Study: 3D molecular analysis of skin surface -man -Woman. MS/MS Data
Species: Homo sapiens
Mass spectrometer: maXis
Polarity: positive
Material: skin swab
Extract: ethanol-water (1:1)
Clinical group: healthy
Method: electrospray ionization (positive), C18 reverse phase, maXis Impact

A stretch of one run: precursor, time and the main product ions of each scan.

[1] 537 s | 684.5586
234.234 544
297.285 632
311.293 544
329.145 594
365.111 493
366.135 632
390.257 569
402.997 657
415.243 518
431.269 594
431.336 493
495.409 872
590.006 506
590.349 683
640.868 569
645.390 506
647.951 493
649.421 531
661.728 582
662.082 733
662.748 746
663.106 506
665.759 632
680.901 544
681.442 619
681.525 948
681.954 999
682.065 607
682.762 645
682.986 569
684.563 961

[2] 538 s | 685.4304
75.916 508
133.109 948
200.998 915
226.960 711
255.232 694
284.212 508
292.962 864
344.874 559
347.147 559
349.394 542
362.931 779
387.220 576
401.273 813
428.744 542
479.206 576
487.336 542
526.837 576
559.118 525
573.326 576
582.383 559
591.375 728
600.481 610
649.944 660
652.159 626
653.883 864
655.416 508
661.753 779
670.451 999
675.697 508
681.868 576
681.957 542
683.448 660
683.478 660

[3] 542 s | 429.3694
80.076 72
121.068 91
135.121 69
158.964 97
159.082 108
160.080 87
160.136 87
170.109 104
173.136 76
176.119 74
177.167 104
202.126 85
226.951 316
252.722 108
261.193 76
262.143 76
263.126 87
271.227 128
294.949 76
302.077 104
311.303 87
324.665 108
328.286 63
351.138 65
359.900 89
362.912 91
365.134 124
368.779 87
372.188 67
392.908 93
411.362 80
426.354 87
427.253 97
427.314 80
427.358 139
429.373 999

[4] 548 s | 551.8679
74.972 198
109.098 169
146.874 125
226.948 411
263.300 235
280.902 228
298.344 999
299.342 272
385.177 228
413.249 242
470.677 250
472.908 286
524.330 301
529.983 375
532.437 272
532.543 331
537.395 198
546.816 191
548.833 353
548.950 235
549.354 294
549.636 308
549.855 242
550.210 286
550.257 103

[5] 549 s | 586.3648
128.998 330
158.961 307
309.318 322
371.684 275
413.375 378
430.909 291
452.945 307
453.894 283
475.986 330
551.378 692
552.402 291
554.654 268
558.693 268
560.684 299
562.859 322
566.051 464
566.506 268
582.751 417
582.904 551
583.399 527
583.473 275
583.909 488
584.395 409
584.530 283
586.373 999

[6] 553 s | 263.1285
99.125 914
118.846 722
148.932 787
197.025 319
223.191 616
253.054 659
260.865 977
261.022 999
261.109 999
261.154 914

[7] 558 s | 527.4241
120.982 174
146.975 136
158.961 196
159.007 119
189.968 123
226.947 217
242.897 145
252.877 149
256.090 89
271.319 115
309.192 187
320.860 200
363.356 55
390.863 225
391.280 285
403.776 89
435.234 119
457.340 98
489.429 115
491.284 128
521.169 106
523.620 132
524.600 115
525.293 140
525.403 119
525.435 145
525.613 153
527.430 999

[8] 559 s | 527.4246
149.102 84
168.036 67
184.886 92
226.953 142
252.880 105
293.217 150
320.863 150
323.876 96
326.032 88
388.843 96
388.886 125
457.332 84
459.219 176
466.894 100
507.406 150
521.609 88
523.156 79
523.599 142
523.675 54
523.848 196
524.322 134
524.367 155
524.399 184
524.604 29
524.851 146
525.285 130
525.380 180
525.417 205
525.836 205
527.429 999

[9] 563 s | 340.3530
123.097 222
128.107 237
156.138 192
204.059 177
269.871 156
282.178 172
321.323 237
338.111 202
338.211 161
338.341 187
340.358 999

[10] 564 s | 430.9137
90.980 120
158.964 140
164.198 70
199.016 57
226.951 999
227.277 72
228.963 125
229.744 33
250.890 99
263.119 64
294.939 57
297.918 39
310.263 79
311.291 64
319.908 90
362.918 79
362.978 94
363.711 22
365.132 81
423.000 59
428.231 48
428.313 110
429.138 44
429.307 64
430.916 204

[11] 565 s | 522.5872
184.883 622
226.953 565
236.894 550
242.096 376
264.266 579
268.296 738
268.978 593
270.315 463
271.334 724
272.318 478
279.169 999
279.698 362
282.284 637
296.340 709
298.346 651
299.348 478
317.913 492
338.112 521
347.876 492
391.967 492
420.301 521
488.309 752
507.413 347
507.583 535
519.295 521
520.421 376
520.512 810
520.561 999
520.588 507

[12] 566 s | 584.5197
117.049 87
198.996 244
228.063 131
232.846 194
243.936 737
254.858 312
255.228 381
255.262 312
256.239 200
343.281 181
362.914 250
370.215 219
378.901 231
379.908 275
380.084 281
407.004 293
520.144 150
520.253 119
541.355 131
574.996 169
580.910 237
581.294 169
581.424 287
581.496 225
582.403 175
582.479 150
582.533 150
584.520 999
